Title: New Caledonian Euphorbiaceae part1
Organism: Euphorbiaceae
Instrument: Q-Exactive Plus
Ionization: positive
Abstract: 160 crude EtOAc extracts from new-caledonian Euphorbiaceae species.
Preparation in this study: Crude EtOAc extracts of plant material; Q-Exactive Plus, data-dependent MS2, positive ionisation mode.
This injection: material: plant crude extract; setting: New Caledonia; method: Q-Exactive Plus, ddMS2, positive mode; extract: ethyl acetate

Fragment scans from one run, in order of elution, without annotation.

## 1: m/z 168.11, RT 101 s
  168.113/10000
  84.056/5015
  134.920/2411
  124.087/1949
  79.022/783
  152.930/605
  95.086/549
  116.909/435
  61.011/416
  90.948/394
  72.937/258
  71.930/234
  107.086/174
  85.065/168
  117.960/158
  141.055/155
  150.951/153
  89.940/150

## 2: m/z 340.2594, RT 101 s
  209.165/10000
  114.092/9453
  96.081/8291
  340.259/7217
  227.175/5400
  322.249/3459
  113.108/3181
  69.070/1638
  226.191/1153
  228.159/840
  210.168/544
  97.065/464
  115.075/236
  79.055/230
  208.181/218

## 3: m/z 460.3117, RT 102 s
  89.060/10000
  133.086/2593
  254.149/439
  87.045/312
  131.070/242
  219.190/227
  277.904/224
  124.921/215
  205.047/213
  286.217/207

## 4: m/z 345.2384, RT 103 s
  114.091/10000
  228.159/5537
  327.228/2085
  132.102/1591
  245.186/1251
  227.175/707
  96.081/644
  229.162/346
  69.070/326
  115.075/271
  101.060/245
  214.143/240
  55.055/237
  115.095/219
  195.149/204

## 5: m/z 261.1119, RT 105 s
  123.081/10000
  199.112/5508
  171.116/3088
  95.049/2864
  156.093/1169
  215.107/1073
  159.117/582
  69.034/568
  217.122/500
  192.962/463
  131.086/461
  189.128/447
  197.097/443
  200.115/430
  143.085/393
  145.101/380
  107.086/372
  175.076/359

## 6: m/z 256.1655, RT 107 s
  58.066/10000
  157.097/7852
  83.050/6309
  134.956/1802
  199.108/1364
  150.951/1350
  178.946/797
  239.139/706
  152.966/671
  256.166/618
  114.091/587
  170.093/562
  196.956/548
  55.055/395
  168.962/322
  197.129/308

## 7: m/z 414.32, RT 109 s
  114.091/10000
  227.175/1593
  115.095/1176
  228.159/873
  131.118/659
  244.202/568
  226.191/404
  209.165/351
  113.108/311
  228.179/298
  96.081/273
  169.133/263
  340.256/258
  229.163/223
  339.276/209

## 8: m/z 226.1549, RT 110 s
  226.155/10000
  208.144/4792
  142.097/1241
  180.149/746
  198.160/606
  158.092/314
  72.081/266
  209.147/245
  166.008/219
  114.091/210
  167.004/110
  137.107/98

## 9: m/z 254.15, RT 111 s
  222.124/10000
  180.113/6940
  254.149/1971
  194.128/1688
  236.140/1212
  84.081/744
  219.113/616
  212.164/595
  194.153/523
  179.106/419
  223.127/246
  177.102/244
  147.117/206
  110.060/201
  102.066/200

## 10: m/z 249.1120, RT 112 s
  249.112/10000
  159.080/7974
  187.075/5737
  204.078/3733
  131.085/3542
  189.091/3071
  231.101/2371
  161.096/2292
  129.070/2258
  171.080/1820
  157.065/1760
  216.078/1285
  199.075/1068
  143.086/944
  170.072/768
  141.070/726
  145.065/715
  173.059/706

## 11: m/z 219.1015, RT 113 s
  189.091/10000
  174.068/4946
  219.102/4666
  201.091/4160
  159.080/3052
  131.086/2959
  157.065/2079
  141.070/1467
  186.068/1437
  129.070/1359
  169.065/1354
  175.075/1281
  158.073/790
  134.956/775
  192.963/755
  190.094/635
  191.107/551
  170.073/533

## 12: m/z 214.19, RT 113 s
  114.092/10000
  60.056/3337
  81.070/2048
  131.118/701
  95.086/470
  214.191/359
  85.065/335
  137.132/325
  57.071/320

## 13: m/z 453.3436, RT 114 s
  209.165/10000
  114.092/8999
  322.249/8799
  453.343/5278
  435.333/4395
  226.191/3359
  228.159/3232
  96.081/3127
  113.108/1604
  227.175/1591
  340.259/1240
  339.275/1070
  323.253/928
  210.169/740
  436.338/735
  208.181/627
  69.070/511
  321.265/510

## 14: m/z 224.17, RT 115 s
  177.122/10000
  192.145/3940
  176.118/2378
  151.106/1169
  178.126/869
  191.140/720
  150.103/641
  193.149/437
  224.167/320
  151.075/266
  62.019/228

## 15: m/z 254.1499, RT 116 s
  152.082/10000
  254.150/1960
  84.081/611
  222.124/528
  153.086/267

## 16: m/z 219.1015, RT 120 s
  189.091/10000
  174.067/4927
  201.091/3936
  219.101/3936
  159.080/3198
  131.086/2764
  157.065/1759
  141.070/1710
  186.067/1520
  64.031/1506
  129.070/1458
  169.065/1312
  175.076/1086
  170.072/814
  190.094/724
  192.962/717
  158.072/691
  159.117/588

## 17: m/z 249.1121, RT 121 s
  249.112/10000
  159.080/8252
  187.075/5469
  204.078/3687
  131.086/3311
  189.091/2852
  129.070/2666
  161.096/2634
  231.102/2220
  171.080/1771
  157.065/1770
  216.078/1471
  143.086/1224
  199.075/836
  173.059/825
  144.057/798
  218.130/724
  170.073/721

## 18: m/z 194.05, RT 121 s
  133.028/10000
  194.053/9531
  178.026/4124
  165.055/1916
  137.060/1863
  177.055/1450
  149.060/1441
  134.032/1420
  145.028/1119
  179.030/714
  166.058/394
  117.034/274
  161.023/236
  150.063/235

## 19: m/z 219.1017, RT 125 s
  189.091/10000
  174.067/4895
  201.091/4436
  219.101/4202
  131.086/3147
  159.080/2812
  141.070/1674
  157.065/1661
  169.065/1467
  129.070/1342
  186.067/1282
  175.075/1142
  158.072/715
  190.094/709
  191.106/603
  95.086/579
  170.072/521
  192.962/498

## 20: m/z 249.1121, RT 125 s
  249.112/10000
  159.080/7947
  187.075/6066
  131.086/3782
  204.078/3776
  189.091/3565
  161.096/2819
  129.070/2374
  231.101/2157
  157.065/1874
  203.143/1825
  171.080/1710
  216.078/1261
  199.075/1084
  64.053/1081
  143.086/1057
  231.137/950
  170.073/933

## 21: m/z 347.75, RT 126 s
  114.091/10000
  208.145/1158
  96.081/1121
  228.160/881
  337.223/786
  69.070/444
  115.095/407
  209.165/390
  132.102/385
  336.239/338
  180.149/312
  227.174/310
  224.139/233
  322.248/224

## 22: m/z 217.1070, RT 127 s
  155.070/10000
  111.044/6543
  173.081/4001
  217.107/2124
  83.050/2056
  101.060/1350
  55.055/887
  89.060/833
  127.075/748
  129.055/673
  85.065/596
  87.045/571
  156.074/536
  89.024/424
  157.011/386
  83.086/293
  208.144/276
  113.060/263

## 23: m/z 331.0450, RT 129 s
  299.018/10000
  331.045/5649
  316.021/4946
  271.024/1298
  300.023/845
  317.025/346
  153.018/245
  253.013/201

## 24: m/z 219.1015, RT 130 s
  189.091/10000
  174.067/4800
  201.091/4009
  219.101/3936
  131.086/2952
  159.080/2896
  157.065/1721
  141.070/1471
  169.064/1394
  129.070/1321
  186.067/1226
  175.075/1083
  190.094/735
  158.073/696
  191.107/572
  161.096/407
  170.072/400
  163.075/344

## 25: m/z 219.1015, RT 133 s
  189.091/10000
  174.067/5269
  201.091/3992
  219.101/3765
  131.086/3008
  159.080/2825
  190.094/2379
  157.065/1953
  141.070/1932
  175.073/1727
  129.070/1497
  169.064/1385
  186.067/1331
  202.094/1085
  158.072/807
  170.072/757
  191.107/645
  160.084/563

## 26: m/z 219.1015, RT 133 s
  189.091/10000
  174.067/4749
  201.091/4045
  219.101/3577
  159.080/3000
  131.086/2634
  157.065/1809
  141.070/1633
  129.070/1447
  169.065/1331
  186.068/1159
  175.075/1052
  190.094/742
  158.073/729
  170.072/673
  191.106/657
  161.096/333
  160.084/307

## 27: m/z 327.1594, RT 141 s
  114.092/10000
  137.060/4917
  163.075/3350
  133.065/2043
  131.049/1270
  228.159/1169
  151.075/772
  135.081/620
  132.102/545
  145.065/486
  96.081/341
  245.186/331
  103.054/324
  227.175/296

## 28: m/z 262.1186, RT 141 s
  216.113/10000
  262.118/7192
  234.124/3560
  190.134/3455
  218.129/2061
  217.116/612
  174.103/571
  150.066/451
  201.089/405
  196.071/335
  188.118/329
  189.126/278
  235.128/230
  149.071/223
  173.108/214
  192.113/213
  175.111/203

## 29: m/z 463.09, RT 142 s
  331.045/10000
  299.018/3448
  316.021/1179
  114.091/1172
  332.048/854
  300.023/353

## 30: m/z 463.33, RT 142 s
  463.325/10000
  331.045/3442
  299.018/1235
  332.048/430
  114.092/418
  316.021/375
  300.022/166
  209.164/81

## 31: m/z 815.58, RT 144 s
  815.581/10000
  442.891/72
  169.966/71
  795.153/70
  182.019/58

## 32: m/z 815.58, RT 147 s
  815.580/10000
  206.213/76
  88.900/72
  207.892/68

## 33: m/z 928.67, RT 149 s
  928.664/10000
  927.662/9736

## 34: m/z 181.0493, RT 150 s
  181.049/10000
  153.055/1837
  171.065/1621
  65.039/1123
  85.029/917
  110.037/706
  97.065/604
  125.060/557
  93.034/535
  67.055/508
  142.026/435
  138.031/423
  82.042/354
  111.045/281
  95.050/221
  69.034/147
  108.021/146
  79.055/101

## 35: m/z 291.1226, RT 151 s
  249.112/10000
  231.101/6748
  291.123/3215
  187.075/2625
  216.078/2373
  159.080/2306
  170.072/1715
  189.091/1321
  171.080/1236
  199.075/1062
  204.078/999
  198.067/966
  161.096/754
  131.086/657
  250.116/619
  217.084/558
  143.085/550
  129.070/503

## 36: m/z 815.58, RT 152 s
  815.580/10000
  65.920/217

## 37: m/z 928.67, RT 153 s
  927.661/10000
  928.663/9775

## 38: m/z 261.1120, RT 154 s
  201.091/10000
  219.101/5845
  189.091/4653
  147.044/4536
  186.067/1342
  159.080/974
  169.064/953
  141.070/936
  261.110/885
  174.067/858
  202.094/726
  170.073/558
  131.086/534
  157.065/516
  191.107/467
  175.075/460
  97.029/420
  105.070/318

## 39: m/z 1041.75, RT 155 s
  1041.748/10000
  1040.745/8901

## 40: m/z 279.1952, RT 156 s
  95.086/10000
  201.163/9180
  261.185/8745
  175.148/7817
  69.070/6289
  109.101/6250
  119.085/6250
  219.174/6152
  233.190/6064
  113.096/5713
  121.101/5674
  159.117/5181
  215.179/5156
  173.132/4966
  279.194/4885
  107.086/4817
  161.132/4700
  133.101/4641

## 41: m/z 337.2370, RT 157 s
  107.086/10000
  139.112/9639
  109.065/9316
  69.070/8931
  109.101/8340
  121.101/6953
  133.101/6938
  95.086/6870
  147.117/6479
  119.086/6133
  93.070/5498
  135.117/5303
  149.096/4768
  149.132/4521
  81.070/4255
  95.050/3740
  123.117/3638
  145.101/3625

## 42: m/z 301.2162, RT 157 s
  69.070/10000
  149.096/7114
  301.216/6963
  107.086/5400
  199.148/4956
  163.112/4412
  109.065/4407
  95.050/4294
  201.164/3906
  109.101/3679
  119.086/3640
  145.101/3604
  133.101/3599
  121.101/3564
  95.086/3325
  173.132/3325
  93.070/3274
  81.070/3042

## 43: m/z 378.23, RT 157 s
  114.092/10000
  378.233/6325
  96.081/924
  228.159/741
  209.165/707
  115.095/534
  69.070/500
  322.248/375
  113.107/336
  227.175/321
  132.102/263
  226.191/258

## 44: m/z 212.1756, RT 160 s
  212.175/10000
  152.143/3452
  135.117/3306
  93.070/2610
  63.909/2417
  107.085/1609
  109.101/1442
  81.070/1395
  195.148/1281
  88.076/1228
  72.056/988
  170.153/978
  123.117/956
  69.070/635
  73.040/530
  84.081/336
  95.086/318
  194.166/306

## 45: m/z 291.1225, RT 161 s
  249.112/10000
  231.101/6396
  291.123/3604
  216.078/2600
  187.075/2241
  159.080/2113
  64.049/1982
  170.072/1697
  171.081/1180
  189.091/1116
  198.068/1095
  199.076/991
  204.078/898
  131.086/865
  114.092/815
  64.045/704
  161.095/657
  221.117/356

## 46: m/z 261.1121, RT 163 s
  201.091/10000
  219.101/6167
  189.091/4690
  186.067/1552
  169.064/1100
  141.070/1033
  159.080/1027
  174.067/869
  261.109/864
  202.094/701
  131.085/692
  191.107/525
  170.072/479
  175.075/467
  157.064/443
  95.086/429
  187.075/357
  119.085/349

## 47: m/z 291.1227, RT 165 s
  249.111/10000
  231.101/7129
  291.122/3342
  216.078/2698
  187.075/2625
  159.080/2256
  170.072/1816
  189.091/1331
  171.080/1263
  199.075/1143
  198.067/1069
  204.078/916
  250.115/822
  131.085/781
  157.064/759
  161.095/707
  143.085/595
  217.084/565

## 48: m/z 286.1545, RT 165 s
  286.154/10000
  230.165/2817
  258.123/1283
  230.130/752
  258.159/528
  239.179/356
  268.144/290
  63.909/281
  271.130/263
  197.132/211
  211.148/172
  81.070/158
  93.070/156
  231.168/149
  63.905/140
  240.183/129
  220.108/128
  159.116/127

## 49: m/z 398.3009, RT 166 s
  140.118/10000
  98.097/2507
  278.222/1724
  60.056/1071
  298.248/563
  322.248/500
  366.274/498
  72.056/481
  141.126/441
  114.091/438
  228.170/415
  256.201/404
  340.259/388
  123.092/368
  81.070/364
  93.070/257
  230.186/235
  153.127/233

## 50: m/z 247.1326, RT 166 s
  177.127/10000
  159.117/1683
  109.101/1680
  149.132/1603
  107.086/852
  121.101/830
  178.130/706
  201.127/598
  121.065/570
  81.070/500
  53.039/451
  111.044/449
  81.034/432
  93.070/427
  205.122/414
  119.085/367
  125.059/320
  135.080/314

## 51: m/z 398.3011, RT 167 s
  140.118/10000
  98.097/2844
  278.222/1306
  60.056/1232
  141.122/988
  72.056/558
  114.091/531
  298.248/520
  279.225/480
  81.070/454
  123.092/431
  322.248/357
  228.171/344
  366.275/328
  256.201/316
  126.102/302
  151.111/295
  93.070/289

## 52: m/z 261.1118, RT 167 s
  201.091/10000
  219.101/6001
  189.091/4519
  186.067/1428
  169.064/1207
  159.080/1058
  261.111/1057
  141.070/1002
  174.067/812
  202.094/611
  131.085/566
  170.072/542
  157.064/454
  220.104/405
  191.106/388
  175.075/364
  120.081/334
  187.074/287

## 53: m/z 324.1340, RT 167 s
  324.134/10000
  307.107/3032
  258.087/1559
  279.112/302
  281.091/271
  308.110/268
  264.090/213
  67.055/159
  243.076/155
  309.110/122
  297.123/113
  295.107/109
  223.087/106

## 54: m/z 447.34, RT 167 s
  114.091/10000
  228.159/1224
  209.164/1018
  96.081/902
  227.175/587
  322.247/473
  69.070/452
  226.191/414
  341.242/412
  113.107/370
  115.095/341
  126.102/282
  339.275/265
  131.118/242

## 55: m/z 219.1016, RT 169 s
  189.091/10000
  174.067/5078
  219.102/4160
  201.091/4155
  131.086/3591
  159.080/3203
  157.065/1686
  175.075/1685
  141.070/1632
  169.064/1501
  129.070/1494
  186.067/1152
  63.956/1143
  159.116/1022
  135.081/997
  201.163/825
  145.101/809
  107.086/778

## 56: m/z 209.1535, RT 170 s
  165.127/10000
  209.153/1543
  121.101/1155
  81.034/903
  69.034/886
  109.065/880
  107.086/870
  149.096/809
  123.080/704
  166.130/700
  123.117/646
  95.049/607
  203.938/584
  149.132/571
  95.086/559
  151.111/546
  147.116/430
  81.070/342

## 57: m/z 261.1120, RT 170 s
  201.091/10000
  219.101/6079
  189.091/4417
  186.067/1448
  159.080/1071
  261.110/997
  141.070/950
  169.064/935
  174.068/822
  202.094/595
  131.086/516
  170.072/514
  157.065/461
  191.106/411
  158.073/409
  175.075/383
  220.104/354
  187.075/275

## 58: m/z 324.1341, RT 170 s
  324.134/10000
  307.107/2676
  258.087/1360
  166.098/1141
  279.110/197
  308.108/175
  151.075/168
  114.091/155
  67.055/152
  309.111/150
  257.091/140
  281.090/124
  81.070/119
  109.065/113
  137.060/108
  107.086/106
  224.804/99
  158.097/96

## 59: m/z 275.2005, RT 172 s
  229.195/10000
  121.101/5205
  107.086/3516
  109.101/3157
  173.132/2573
  275.200/2556
  95.086/2476
  63.895/2390
  123.117/2166
  81.070/2134
  159.117/2073
  119.086/1986
  93.070/1913
  257.190/1873
  135.117/1774
  133.101/1534
  219.137/1340
  161.133/1299

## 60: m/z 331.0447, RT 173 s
  299.018/10000
  331.044/5547
  316.021/5317
  271.023/1429
  315.013/902
  300.023/847
  317.024/353
  253.013/217
